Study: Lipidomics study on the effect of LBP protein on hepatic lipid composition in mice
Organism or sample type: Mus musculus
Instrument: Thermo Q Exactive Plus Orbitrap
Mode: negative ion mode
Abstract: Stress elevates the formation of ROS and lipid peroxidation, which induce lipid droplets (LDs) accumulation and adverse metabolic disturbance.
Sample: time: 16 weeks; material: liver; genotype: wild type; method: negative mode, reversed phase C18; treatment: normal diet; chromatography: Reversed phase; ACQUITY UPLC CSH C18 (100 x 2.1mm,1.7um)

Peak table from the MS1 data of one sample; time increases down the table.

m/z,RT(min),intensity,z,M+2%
524.8455,11.95,1.1e5,-,-
240.9268,11.95,5.6e4,-,-
364.8754,11.95,4.3e4,-,-
438.8713,11.95,4.1e4,-,-
792.6089,11.97,1.3e5,-,-
316.8851,11.97,5.3e4,-,-
730.8203,11.97,5.3e4,-,-
469.1072,11.97,3.9e4,-,-
262.8780,11.99,1.1e5,-,-
508.8727,11.99,9.2e4,-,-
770.4916,11.99,8.9e4,-,-
576.8606,11.99,7.9e4,-,-
498.9126,11.99,6.8e4,-,-
488.8905,11.99,5.9e4,-,-
498.8461,11.99,5.7e4,-,-
232.9130,11.99,4.9e4,-,-
1193.7826,12.01,9.2e4,-,-
694.4607,12.01,8.6e4,-,-
718.8516,12.01,8.3e4,-,-
385.9364,12.01,7.0e4,-,-
571.8660,12.01,4.9e4,-,-
594.8469,12.01,4.3e4,-,-
357.8756,12.01,4.2e4,-,-
568.8367,12.01,4.2e4,-,-
332.8578,12.01,3.9e4,-,-
843.6557,12.04,2.1e5,1,-
691.4610,12.04,1.8e5,1,-
609.5545,12.04,7.3e4,-,-
252.7759,12.04,5.9e4,-,-
521.9104,12.04,4.9e4,-,-
432.8624,12.04,4.7e4,-,-
536.8192,12.04,4.6e4,-,-
211.8810,12.06,2.5e5,-,-
1187.7446,12.06,1.1e5,1,33
818.6232,12.06,7.1e4,-,-
714.8400,12.06,6.6e4,-,-
333.9360,12.06,6.0e4,-,-
724.8008,12.06,5.3e4,-,-
506.8586,12.06,4.1e4,-,-
582.8777,12.08,2.2e5,-,-
374.9042,12.08,2.0e5,-,-
566.8339,12.08,7.9e4,-,-
660.8198,12.08,7.2e4,-,-
520.8321,12.08,7.1e4,-,-
453.9233,12.08,6.3e4,-,-
411.8785,12.08,5.9e4,-,-
507.8728,12.08,5.7e4,-,-
566.9000,12.08,5.6e4,-,-
656.8127,12.08,5.1e4,-,-
1209.7262,12.08,5.0e4,-,-
395.9058,12.08,4.9e4,-,-
550.8593,12.08,4.6e4,-,-
244.8864,12.08,4.5e4,-,-
482.8724,12.08,4.0e4,-,-
656.8817,12.11,1.5e5,-,-
780.5875,12.11,1.3e5,1,-
536.8807,12.11,1.2e5,-,-
308.9140,12.11,9.4e4,-,-
640.8373,12.11,8.9e4,-,-
802.5566,12.11,7.8e4,-,-
1496.9121,12.11,7.7e4,-,-
588.8202,12.11,7.0e4,-,-
300.9000,12.11,6.8e4,-,-
634.8212,12.11,6.3e4,-,-
672.8561,12.11,5.7e4,-,-
469.9102,12.11,5.3e4,-,-
526.8644,12.11,4.6e4,-,-
262.8047,12.11,4.5e4,-,-
256.8611,12.11,3.9e4,-,-
363.9401,12.11,3.8e4,-,-
504.8619,12.13,1.4e5,-,-
430.9253,12.13,8.9e4,-,-
332.9198,12.13,8.3e4,-,-
376.9010,12.13,7.7e4,-,-
470.8693,12.13,4.9e4,-,-
636.8234,12.13,4.7e4,-,-
802.8124,12.13,4.3e4,-,-
662.8329,12.13,4.1e4,-,-
740.8429,12.13,3.8e4,-,-
456.8586,12.15,1.3e5,-,-
604.8686,12.15,9.0e4,-,-
444.8883,12.15,8.9e4,-,-
592.8334,12.15,7.8e4,-,-
540.8179,12.15,6.2e4,-,-
466.8388,12.15,5.4e4,-,-
776.8117,12.15,4.6e4,-,-
384.8726,12.15,4.5e4,-,-
650.7946,12.15,4.3e4,-,-
430.8590,12.15,4.1e4,-,-
265.9489,12.15,3.9e4,-,-
425.8627,12.15,3.9e4,-,-
572.8496,12.17,1.0e5,-,-
580.8633,12.17,5.8e4,-,-
618.8472,12.17,5.1e4,-,-
702.8081,12.17,4.9e4,-,-
370.8842,12.17,4.4e4,-,-
472.9138,12.17,4.3e4,-,-
686.8343,12.17,4.3e4,-,-
760.8390,12.17,4.0e4,-,-
468.8323,12.17,3.9e4,-,-
792.7897,12.17,3.8e4,-,-
326.9011,12.20,3.5e5,-,-
468.8937,12.20,1.3e5,-,-
512.8756,12.20,7.2e4,-,-
708.8251,12.20,6.5e4,-,-
420.9034,12.20,5.7e4,-,-
644.8473,12.20,5.7e4,-,-
706.4605,12.20,5.6e4,-,-
401.1203,12.20,5.5e4,-,-
537.8973,12.20,4.8e4,-,-
792.8558,12.20,4.8e4,-,-
312.8736,12.20,4.1e4,-,-
400.8450,12.20,3.8e4,-,-
502.8471,12.20,3.8e4,-,-
530.8626,12.22,2.3e5,-,-
442.8914,12.22,2.2e5,-,-
238.9300,12.22,1.8e5,-,-
666.8370,12.22,1.1e5,-,-
724.8687,12.22,1.0e5,-,-
556.8783,12.22,8.8e4,-,-
452.8452,12.22,7.8e4,-,-
734.8248,12.22,6.9e4,-,-
386.8566,12.22,5.8e4,-,-
500.8496,12.22,5.8e4,-,-
262.7671,12.22,5.2e4,-,-
314.9305,12.22,5.1e4,-,-
712.8347,12.22,4.7e4,-,-
254.7731,12.22,4.5e4,-,-
379.9192,12.22,4.3e4,-,-
264.9328,12.22,4.2e4,-,-
797.5853,12.22,4.0e4,-,-
650.8646,12.24,1.3e5,-,-
588.6880,12.24,9.2e4,-,-
646.8531,12.24,9.0e4,-,-
380.7117,12.24,8.1e4,-,-
692.8520,12.24,7.1e4,-,-
296.8884,12.24,5.6e4,-,-
587.6871,12.24,5.1e4,-,-
582.8058,12.24,4.8e4,-,-
586.6855,12.24,4.6e4,-,-
728.5564,12.27,3.2e5,1,-
778.5719,12.27,2.2e5,1,-
510.8786,12.27,1.9e5,-,-
578.8663,12.27,1.4e5,-,-
436.8749,12.27,1.3e5,-,-
872.6785,12.27,8.3e4,-,-
796.5443,12.27,8.1e4,-,-
846.5580,12.27,7.2e4,-,-
440.8861,12.29,1.2e5,-,-
624.8652,12.29,7.5e4,-,-
758.4916,12.29,6.1e4,-,-
786.8390,12.29,5.1e4,-,-
728.8082,12.29,4.4e4,-,-
218.9806,12.29,4.1e4,-,-
534.8258,12.29,3.9e4,-,-
814.6361,12.31,8.2e4,-,-
565.5168,12.34,1.1e5,1,-
1016.7207,12.36,3.2e5,1,-
834.6183,12.36,2.1e5,1,27
226.9642,12.36,1.7e5,-,-
404.8793,12.36,8.5e4,-,-
987.6283,12.38,3.5e5,1,-
983.6139,12.38,3.2e5,1,55
214.4174,12.38,2.7e5,-,-
1003.6005,12.38,2.7e5,1,-
1055.6148,12.38,2.6e5,1,-
874.6604,12.38,2.4e5,-,-
797.6470,12.38,2.3e5,1,-
939.5762,12.38,2.2e5,1,-
1197.6037,12.38,2.1e5,1,-
1123.6004,12.38,1.9e5,1,-
1071.5859,12.38,1.9e5,1,-
1051.6003,12.38,1.8e5,-,-
942.6418,12.38,1.5e5,1,-
941.6321,12.38,1.4e5,-,-
1139.5733,12.38,1.4e5,1,-
1119.5872,12.38,1.4e5,-,-
214.6684,12.38,1.3e5,-,-
1009.6192,12.38,1.3e5,1,-
1191.5891,12.38,1.3e5,1,-
1002.5965,12.38,1.2e5,-,-
214.4240,12.38,1.2e5,-,-
1053.6053,12.38,1.2e5,-,-
971.6507,12.38,1.2e5,1,-
886.6490,12.38,1.1e5,1,-
1007.5641,12.38,9.8e4,-,-
1070.5834,12.38,9.5e4,-,-
1039.6355,12.38,9.4e4,1,-
1000.6031,12.38,9.2e4,-,-
999.5998,12.38,9.1e4,-,-
1078.6152,12.38,9.1e4,-,-
1265.5918,12.38,8.7e4,-,-
344.1331,12.38,8.1e4,-,-
1077.6073,12.38,7.4e4,-,-
1107.6268,12.38,6.9e4,-,-
1275.5456,12.38,6.4e4,-,-
1044.6050,12.38,6.2e4,-,-
346.0158,12.38,6.1e4,-,-
1187.5743,12.38,5.6e4,-,-
223.0957,12.38,4.9e4,-,-
805.6182,12.38,4.8e4,-,-
325.2361,12.38,4.7e4,-,-
303.1429,12.38,4.6e4,-,-
271.1534,12.38,4.2e4,-,-
281.2100,12.38,3.8e4,-,-
909.6338,12.41,2.1e5,1,-
505.3291,12.41,1.3e5,1,-
493.2387,12.41,1.1e5,-,-
1207.5601,12.41,1.0e5,-,-
699.4741,12.41,9.6e4,1,-
236.1034,12.41,8.7e4,-,-
1075.5493,12.41,7.3e4,-,-
230.0471,12.41,6.6e4,-,-
213.1480,12.41,5.3e4,-,-
691.5330,12.41,5.3e4,-,-
205.0236,12.41,5.3e4,-,-
805.5757,12.41,4.6e4,-,-
269.1377,12.41,4.4e4,-,-
203.0907,12.41,4.2e4,-,-
201.9389,12.41,4.1e4,-,-
227.1634,12.41,4.1e4,-,-
730.5715,12.43,3.1e5,1,-
223.0264,12.43,1.0e5,-,-
335.8888,12.43,8.1e4,-,-
239.0578,12.43,7.6e4,-,-
255.1946,12.43,7.0e4,-,-
232.9297,12.43,6.8e4,-,-
296.2293,12.43,4.3e4,-,-
1113.5591,12.45,1.7e5,1,-
301.5396,12.45,1.6e5,-,-
1248.3023,12.45,1.4e5,1,-
1052.6048,12.45,1.3e5,-,-
928.6210,12.45,9.7e4,1,-
361.1610,12.45,8.8e4,-,-
1120.5880,12.45,7.9e4,-,-
863.6807,12.45,7.8e4,-,-
798.5583,12.45,7.6e4,-,-
269.1739,12.45,6.4e4,-,-
905.5979,12.45,6.4e4,-,-
299.0000,12.45,5.6e4,-,-
460.3273,12.45,5.1e4,-,-
233.9286,12.45,5.0e4,-,-
228.9582,12.45,4.8e4,-,-
208.1705,12.45,4.6e4,-,-
380.2691,12.45,4.3e4,-,-
271.0053,12.45,4.3e4,-,-
206.9405,12.45,4.2e4,-,-
283.2260,12.45,4.1e4,-,-
572.1749,12.45,4.0e4,-,-
961.6123,12.47,3.0e5,1,-
957.6010,12.47,2.9e5,1,45
977.5828,12.47,2.6e5,1,-
224.8016,12.47,2.6e5,-,-
1029.5995,12.47,2.5e5,1,-
771.6308,12.47,2.5e5,1,-
207.9137,12.47,2.4e5,-,-
913.5610,12.47,2.3e5,1,-
1045.5723,12.47,2.3e5,1,-
1171.5896,12.47,2.2e5,1,-
883.6168,12.47,1.9e5,1,-
1025.5877,12.47,1.9e5,1,43
377.2702,12.47,1.9e5,-,-
226.7992,12.47,1.7e5,-,-
1097.5860,12.47,1.7e5,1,-
945.6356,12.47,1.3e5,1,41
208.1646,12.47,1.2e5,-,-
1165.5735,12.47,1.1e5,-,-
1093.5739,12.47,1.1e5,1,-
491.3561,12.47,1.0e5,-,-
207.9199,12.47,9.7e4,-,-
294.1771,12.47,9.4e4,-,-
1013.6235,12.47,8.9e4,-,-
1233.5582,12.47,8.9e4,-,-
683.5242,12.47,8.7e4,-,-
976.5797,12.47,7.6e4,-,-
981.5497,12.47,7.5e4,-,-
1109.5546,12.47,7.4e4,-,-
1041.5717,12.47,7.0e4,-,-
1049.5366,12.47,6.9e4,-,-
221.1528,12.47,6.8e4,-,-
312.2243,12.47,5.9e4,-,-
951.6014,12.47,5.6e4,-,-
215.0670,12.47,5.6e4,-,-
214.9528,12.47,4.8e4,-,-
522.1919,12.47,4.6e4,-,-
231.1221,12.47,4.6e4,-,-
264.0284,12.47,4.3e4,-,-
390.9034,12.47,4.2e4,-,-
231.0029,12.47,4.0e4,-,-
299.9585,12.47,3.9e4,-,-
973.5856,12.50,1.1e5,1,-
306.9352,12.50,1.1e5,-,-
870.6633,12.50,1.1e5,-,-
1181.5455,12.50,8.5e4,1,-
754.5715,12.50,7.7e4,-,-
214.9495,12.50,6.6e4,-,-
1103.5363,12.50,5.8e4,-,-
299.2207,12.50,4.8e4,-,-
254.9373,12.50,4.3e4,-,-
268.9522,12.50,3.9e4,-,-
1239.5764,12.52,1.1e5,-,-
709.5402,12.52,7.1e4,-,-
289.8835,12.52,6.3e4,-,-
1161.5614,12.52,5.5e4,-,-
257.1012,12.52,5.4e4,-,-
403.2618,12.52,5.0e4,-,-
202.9380,12.52,4.7e4,-,-
238.8684,12.54,4.5e4,-,-
844.6477,12.57,1.9e5,1,-
254.7729,12.57,6.3e4,-,-
492.8956,12.57,5.3e4,-,-
430.8588,12.57,4.7e4,-,-
336.8920,12.57,3.9e4,-,-
763.6058,12.59,9.9e4,-,-
540.9009,12.61,3.7e4,-,-
756.5877,12.66,5.1e4,-,-
650.7950,12.68,4.0e4,-,-
840.5696,12.70,1.0e5,1,-
798.5981,12.70,1.0e5,1,-
582.8056,12.70,5.1e4,-,-
810.5248,12.70,4.4e4,-,-
364.8752,12.70,4.1e4,-,-
524.8453,12.73,1.1e5,-,-
640.8371,12.73,1.0e5,-,-
388.8714,12.73,9.4e4,-,-
686.8338,12.73,5.8e4,-,-
724.8004,12.73,5.7e4,-,-
424.9086,12.73,5.3e4,-,-
704.8102,12.73,4.3e4,-,-
536.8194,12.73,4.2e4,-,-
590.8197,12.73,4.2e4,-,-
532.8635,12.73,3.9e4,-,-
527.4440,12.75,7.6e4,-,-
447.9062,12.75,4.2e4,-,-
360.9720,12.75,3.8e4,-,-
702.8079,12.77,5.4e4,-,-
712.8345,12.77,4.6e4,-,-
312.8736,12.77,4.5e4,-,-
221.8405,12.77,4.0e4,-,-
672.7933,12.77,3.9e4,-,-
922.6554,12.80,2.9e5,1,22
871.6567,12.80,1.2e5,-,-
990.6418,12.80,1.0e5,-,-
730.8194,12.80,4.9e4,-,-
605.8852,12.80,4.4e4,-,-
639.8531,12.80,4.2e4,-,-
527.3558,12.80,4.2e4,-,-
859.6862,12.82,2.4e5,1,-
927.6744,12.82,8.6e4,1,-
604.8066,12.82,4.3e4,-,-
666.8368,12.84,1.3e5,-,-
758.5877,12.84,8.7e4,-,-
566.8336,12.84,7.7e4,-,-
396.8900,12.84,5.6e4,-,-
728.8081,12.84,5.1e4,-,-
352.9096,12.84,4.5e4,-,-
526.8652,12.84,4.3e4,-,-
428.9589,12.84,3.8e4,-,-
964.6266,12.87,1.3e5,1,-
901.6573,12.87,7.1e4,-,-
770.7955,12.87,4.1e4,-,-
452.8616,12.87,4.0e4,-,-
460.8224,12.87,3.8e4,-,-
833.6702,12.89,2.1e5,1,-
392.8932,12.89,5.4e4,-,-
316.8849,12.89,5.2e4,-,-
587.6873,12.89,4.0e4,-,-
273.1325,12.89,3.9e4,-,-
248.8854,12.89,3.8e4,-,-
656.5537,12.91,1.6e5,-,-
714.8398,12.91,6.9e4,-,-
568.8366,12.91,6.1e4,-,-
802.8130,12.91,5.3e4,-,-
630.8086,12.91,4.0e4,-,-
871.6875,12.93,1.0e5,1,-
618.8473,12.93,5.4e4,-,-
792.7894,12.93,4.5e4,-,-
470.8693,12.93,4.4e4,-,-
225.8955,12.93,4.4e4,-,-
634.8870,12.93,4.1e4,-,-
562.8216,12.93,4.0e4,-,-
207.1009,12.93,3.9e4,-,-
574.8467,12.93,3.8e4,-,-
221.8406,12.93,3.7e4,-,-
1004.7211,12.96,8.8e4,-,-
370.8841,12.96,4.8e4,-,-
550.8592,12.96,4.7e4,-,-
877.6981,13.00,1.0e5,1,-
215.1634,13.00,4.0e4,-,-
1049.6329,13.02,2.4e5,1,18
1117.6193,13.02,1.4e5,1,-
835.6427,13.02,1.4e5,1,38
1185.6060,13.02,9.4e4,-,-
903.6304,13.02,9.1e4,1,-
971.6166,13.02,8.6e4,-,-
1111.6024,13.02,6.2e4,-,-
991.6007,13.02,5.6e4,-,-
1043.6145,13.02,5.6e4,-,-
973.6164,13.02,4.9e4,-,-
1059.5878,13.02,4.7e4,-,-
